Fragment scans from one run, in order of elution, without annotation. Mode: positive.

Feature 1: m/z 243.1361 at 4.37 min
169.960/5
177.984/16
227.179/12
243.134/100

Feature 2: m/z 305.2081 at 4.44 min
107.085/9
115.958/8
134.034/7
142.942/7
161.130/10
205.141/8
210.965/10
233.025/9
243.138/8
263.899/6
272.211/5
292.863/9
298.907/7
303.308/8
305.207/100

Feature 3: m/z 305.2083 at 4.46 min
80.945/11
267.194/9
303.226/9
305.211/100

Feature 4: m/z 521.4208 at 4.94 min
81.070/6
109.100/8
121.101/14
123.120/8
135.065/6
137.087/6
185.126/6
195.057/5
199.021/6
205.188/9
207.154/9
219.214/6
255.157/5
268.215/5
279.237/9
311.274/6
315.314/7
317.222/8
319.311/8
319.754/11
329.281/12
347.296/33
355.244/6
368.300/5
419.378/7
449.355/8
467.370/10
471.158/6
475.387/8
477.224/6
483.312/6
503.405/8
504.384/6
508.423/5
519.397/7
521.425/100

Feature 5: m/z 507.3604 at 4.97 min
116.059/8
135.119/21
165.128/11
187.147/8
211.132/15
225.108/8
227.118/21
228.127/5
232.882/7
253.076/7
261.183/8
261.231/11
275.068/11
294.264/10
339.250/30
340.256/7
389.099/11
407.332/8
412.957/8
423.271/9
427.360/8
428.201/8
432.190/6
436.789/10
467.266/9
468.305/7
472.389/9
487.177/9
487.341/8
489.359/7
491.355/5
500.964/8
505.234/7
505.358/34
507.364/100

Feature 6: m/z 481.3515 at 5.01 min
80.946/5
85.026/7
113.096/6
134.104/8
135.082/5
151.108/7
153.161/8
157.122/4
179.142/6
181.129/5
263.240/6
293.850/6
305.246/7
315.236/6
318.108/6
337.122/5
339.249/19
341.263/6
347.193/8
348.790/7
367.221/5
385.797/6
403.322/6
411.820/5
417.395/5
423.352/12
424.353/5
427.304/6
429.358/7
431.357/6
443.352/5
477.941/5
479.332/10
479.363/20
479.736/6
481.350/100

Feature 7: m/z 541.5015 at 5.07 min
83.020/9
107.086/10
153.058/12
213.079/8
226.877/9
271.216/9
279.228/11
292.152/8
292.239/7
295.192/7
345.284/8
351.436/8
373.307/12
389.197/7
400.726/11
403.346/12
421.080/5
425.264/5
471.338/7
485.114/10
494.323/7
500.259/6
500.296/8
502.360/9
503.425/12
516.180/5
520.423/8
521.352/5
524.489/10
526.489/9
539.389/7
539.922/9
541.501/100

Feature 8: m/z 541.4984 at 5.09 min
172.989/14
190.110/10
195.066/11
197.109/12
252.800/11
263.227/5
279.271/8
337.175/7
377.343/9
381.339/5
422.219/8
438.383/10
476.247/14
485.114/6
506.278/7
508.298/9
521.671/7
524.278/11
539.363/7
539.483/7
541.499/100

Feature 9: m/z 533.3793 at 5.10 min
80.946/9
139.110/7
161.082/8
163.118/9
185.012/9
192.979/8
311.216/6
317.205/5
332.174/7
343.230/8
365.267/9
367.264/6
385.749/6
391.284/5
402.214/9
403.282/9
405.298/7
406.840/6
410.323/4
415.351/5
422.301/4
428.846/7
457.075/6
468.796/7
471.307/10
474.210/7
481.353/5
492.310/10
497.345/8
497.398/5
511.774/7
516.364/5
518.398/10
531.282/13
531.369/52
533.381/100

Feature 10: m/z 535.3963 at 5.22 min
162.908/7
165.127/7
169.124/6
191.101/7
223.148/8
235.208/9
237.138/7
239.167/7
241.235/7
250.011/6
253.139/9
259.132/6
282.275/9
310.233/6
319.218/12
339.250/30
340.251/9
340.281/7
345.278/9
359.256/12
359.302/9
371.295/7
373.288/9
392.347/7
408.265/7
411.142/6
419.312/12
454.368/7
483.390/10
498.350/9
500.384/6
501.380/8
502.385/6
519.409/8
533.387/38
535.399/100

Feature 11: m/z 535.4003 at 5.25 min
100.944/5
115.034/5
147.083/6
149.097/9
181.155/5
205.121/7
219.130/6
219.167/7
251.237/5
256.266/8
268.165/8
269.222/6
271.078/6
275.228/6
300.108/6
309.212/7
322.322/6
337.240/5
339.251/51
340.253/17
359.295/13
386.307/6
393.195/6
405.379/7
407.311/9
437.381/6
501.405/8
503.286/6
503.415/6
517.407/5
519.399/13
521.414/5
532.357/6
533.380/68
533.451/9
535.399/100

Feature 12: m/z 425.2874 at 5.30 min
227.201/6
261.242/6
308.087/5
332.141/5
336.178/6
363.332/7
377.340/4
387.317/6
405.324/4
406.340/12
422.376/4
422.947/4
423.242/4
425.285/100

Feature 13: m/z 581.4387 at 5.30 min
118.087/9
170.995/6
181.157/8
203.175/10
209.076/5
237.179/8
261.067/8
261.181/7
286.149/10
299.141/7
306.178/5
337.209/9
357.241/6
359.228/8
366.277/7
375.319/6
407.321/8
413.024/7
419.348/5
423.307/7
440.168/7
487.104/9
495.792/9
499.810/7
509.324/7
518.318/9
520.247/7
526.463/7
537.013/7
543.338/7
558.010/11
561.342/6
561.470/8
579.353/21
579.421/42
581.440/100

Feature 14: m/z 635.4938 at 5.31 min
75.043/13
217.053/10
261.223/11
277.217/10
299.131/16
309.020/18
319.219/11
339.257/34
359.219/11
389.260/10
399.298/14
438.768/12
449.286/10
449.321/17
460.935/10
472.138/11
498.403/10
521.172/11
523.375/10
533.274/12
550.280/10
566.233/10
574.330/10
581.188/11
589.450/10
597.387/10
600.950/11
603.368/18
611.245/12
613.371/10
615.226/10
616.432/12
617.488/10
618.477/11
632.457/53
633.468/100

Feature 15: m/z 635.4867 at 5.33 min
169.124/7
181.064/8
236.171/3
265.137/4
279.231/4
295.220/4
306.239/4
313.215/5
337.225/5
339.257/7
340.269/3
353.172/4
353.239/4
366.975/6
370.745/3
383.188/6
384.143/3
388.854/5
407.694/4
439.197/3
457.153/4
519.270/4
532.374/3
551.790/4
571.357/5
571.471/4
576.338/9
589.363/5
593.360/4
595.352/8
618.361/4
630.918/5
632.391/4
633.419/5
633.474/31
635.486/100

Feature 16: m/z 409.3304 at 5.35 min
111.118/10
166.987/6
223.137/4
267.127/4
278.221/4
349.181/9
365.261/11
391.361/6
407.243/11
407.312/12
407.801/6
409.330/100

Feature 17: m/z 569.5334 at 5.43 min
99.061/2
141.091/2
153.166/3
157.091/3
167.034/3
179.140/2
198.999/3
203.176/2
227.128/3
282.273/4
283.270/2
284.298/8
298.087/2
299.309/3
301.223/2
304.983/2
310.309/3
311.325/3
313.303/3
345.202/2
372.310/3
377.304/2
378.347/3
383.171/2
525.307/2
527.312/3
535.340/5
543.079/2
549.386/2
551.533/3
552.526/8
553.537/2
566.567/4
567.370/3
567.404/4
569.529/100

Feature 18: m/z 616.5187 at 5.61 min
129.091/18
135.117/18
137.130/17
148.120/22
227.928/30
233.007/29
248.925/22
263.242/43
267.939/30
274.931/55
281.247/62
288.995/17
289.942/20
290.923/18
295.227/39
297.243/19
299.259/88
305.177/18
317.210/45
331.953/20
335.223/27
337.242/100
338.966/17
339.241/40
351.955/27
393.961/44
413.975/23
477.980/27
539.998/81
558.022/37
573.308/18
577.356/28
579.317/18
600.478/18
613.435/38
613.806/19

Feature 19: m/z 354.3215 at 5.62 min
99.057/13
112.066/12
113.025/8
127.095/10
129.071/14
131.002/11
131.068/13
131.084/8
132.091/8
137.090/8
211.028/7
228.217/12
230.140/12
267.248/10
283.268/9
296.279/10
310.344/8
313.275/18
314.292/8
319.073/11
331.240/9
331.304/100
332.302/25
333.312/13
337.277/9
350.318/8
354.321/16

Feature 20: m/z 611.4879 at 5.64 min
85.099/5
119.083/7
140.114/4
141.127/5
145.017/4
181.121/5
189.165/5
195.141/4
207.133/5
235.000/5
235.237/5
247.044/6
263.240/15
267.124/5
271.253/5
278.217/13
279.223/9
281.241/5
283.053/5
283.269/5
295.226/100
296.232/14
299.257/14
303.167/4
308.260/7
333.210/5
335.238/9
337.235/6
338.169/5
393.724/5
403.352/5
453.399/5
494.331/5
495.358/6
552.297/5
609.339/13

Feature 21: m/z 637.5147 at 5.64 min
141.131/15
147.915/14
162.909/13
186.046/14
208.894/16
217.923/18
271.079/13
295.222/12
321.241/16
353.274/14
354.220/14
355.232/22
380.173/14
417.830/12
431.232/12
439.355/13
492.305/16
494.414/13
541.212/14
542.826/13
546.350/14
557.447/15
559.475/12
574.527/12
583.410/12
590.365/16
597.369/13
599.256/13
601.375/14
629.092/12
632.705/12
634.476/68
634.623/14
635.424/28
635.487/100
635.569/14

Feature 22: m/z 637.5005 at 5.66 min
115.075/3
167.035/2
175.016/3
177.057/4
214.153/5
259.136/2
260.200/3
282.110/3
303.149/3
315.190/6
325.164/3
327.288/3
349.252/4
349.987/3
351.179/3
354.250/3
355.248/4
361.241/6
364.165/2
385.192/3
393.092/3
396.091/3
443.343/2
519.199/2
559.469/3
581.454/2
602.529/3
603.566/3
616.459/3
617.463/4
617.519/3
631.313/3
634.470/14
635.444/7
635.489/16
637.501/100

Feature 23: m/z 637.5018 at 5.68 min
86.105/3
176.022/5
195.094/6
216.917/3
221.119/4
269.228/3
270.080/3
300.305/4
305.128/3
326.006/3
331.186/4
335.166/4
337.182/4
337.241/3
338.167/3
340.251/3
343.169/4
353.149/3
355.244/4
359.221/3
361.237/4
373.111/4
386.352/3
445.336/4
464.363/3
466.406/3
468.394/4
495.336/5
616.482/5
628.685/3
633.411/3
634.472/8
634.917/3
635.428/16
635.488/30
637.503/100

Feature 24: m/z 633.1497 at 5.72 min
157.087/2
179.143/2
183.060/2
212.060/2
223.063/2
224.062/4
225.040/2
225.063/3
226.040/2
267.996/2
268.989/2
297.077/2
298.088/2
299.257/3
301.060/4
341.204/2
343.021/2
343.107/2
353.200/2
355.064/4
356.071/5
357.071/9
358.083/2
371.094/6
372.102/2
373.097/8
374.104/3
375.110/3
466.306/2
477.159/2
552.287/2
597.427/3
617.497/2
631.450/5
631.488/4
633.149/100

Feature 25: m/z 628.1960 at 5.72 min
123.040/7
137.009/9
207.034/12
223.064/37
225.045/31
226.899/7
281.053/14
282.059/9
285.010/33
288.009/8
297.082/26
298.078/12
299.053/14
301.054/7
337.231/7
341.020/17
342.020/14
355.043/9
355.072/31
356.070/34
356.682/8
357.079/9
359.029/7
371.104/100
372.105/37
373.102/10
374.096/7
389.179/10
391.200/10
393.179/7
396.188/7
402.972/7
429.089/21
445.126/8
577.491/7
625.028/12

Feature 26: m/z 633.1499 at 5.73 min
140.071/2
142.093/3
167.058/3
208.034/2
209.010/3
226.047/3
227.054/2
277.170/3
291.206/3
295.220/3
298.057/3
299.072/3
301.066/4
317.671/2
337.171/6
353.234/3
356.070/3
357.068/5
358.057/4
359.046/2
373.096/13
374.096/6
403.161/3
421.014/3
446.359/3
465.393/3
573.173/2
615.454/4
630.402/4
630.468/3
631.398/4
631.450/10
631.495/2
631.553/3
633.149/100

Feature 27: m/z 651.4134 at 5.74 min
133.100/5
163.005/8
167.033/6
175.150/6
185.014/6
186.165/8
205.191/6
237.042/7
305.126/5
317.106/6
317.237/6
321.166/7
331.189/12
337.184/6
355.157/6
361.234/8
363.202/6
371.173/14
375.214/6
391.191/10
395.190/6
415.185/11
437.072/8
465.360/7
511.364/10
559.470/9
577.469/11
587.493/6
605.398/6
613.436/9
614.464/8
619.353/6
648.435/9
648.464/10
649.489/15
651.413/100

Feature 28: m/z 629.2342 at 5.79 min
137.010/8
157.077/7
171.018/7
197.193/6
224.061/5
253.215/7
280.095/7
298.095/6
299.064/6
331.102/100
332.105/25
339.160/10
342.774/6
343.101/42
353.225/6
355.081/10
357.050/6
359.029/6
359.244/6
369.171/5
373.190/10
381.186/7
390.122/8
391.309/6
393.193/15
421.245/7
443.115/6
475.208/7
477.305/6
511.378/5
615.466/11
626.394/9
627.351/8
627.433/9
627.496/9
629.238/64

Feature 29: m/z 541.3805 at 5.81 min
107.083/9
125.135/11
137.035/12
176.161/14
179.133/9
213.087/7
245.150/9
249.038/9
258.070/7
259.132/12
261.144/100
262.143/8
279.159/9
281.246/8
284.268/9
295.221/11
301.106/11
311.185/8
315.188/8
321.237/20
322.240/7
342.193/8
346.132/8
347.130/9
398.178/10
412.228/11
443.305/7
499.458/9
505.450/13
511.448/7
521.429/11
523.289/8
526.403/7
539.272/12
539.360/19
541.378/12

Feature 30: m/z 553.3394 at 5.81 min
118.970/6
136.122/6
175.134/5
175.956/5
179.009/5
181.171/5
182.996/5
186.988/6
189.003/4
199.004/4
203.035/5
227.058/4
237.219/4
283.265/4
303.160/4
313.178/4
337.137/5
337.169/9
339.161/12
342.763/5
357.283/6
385.308/4
402.138/4
430.081/6
465.116/4
474.447/4
493.194/4
497.008/5
518.434/4
519.317/4
532.428/5
550.455/4
550.567/4
550.625/100
551.465/5
551.627/40

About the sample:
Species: Homo sapiens
MS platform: maXis
Study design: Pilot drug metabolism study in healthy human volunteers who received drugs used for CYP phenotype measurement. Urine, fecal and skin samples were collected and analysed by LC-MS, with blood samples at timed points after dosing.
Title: DrugMetabolism
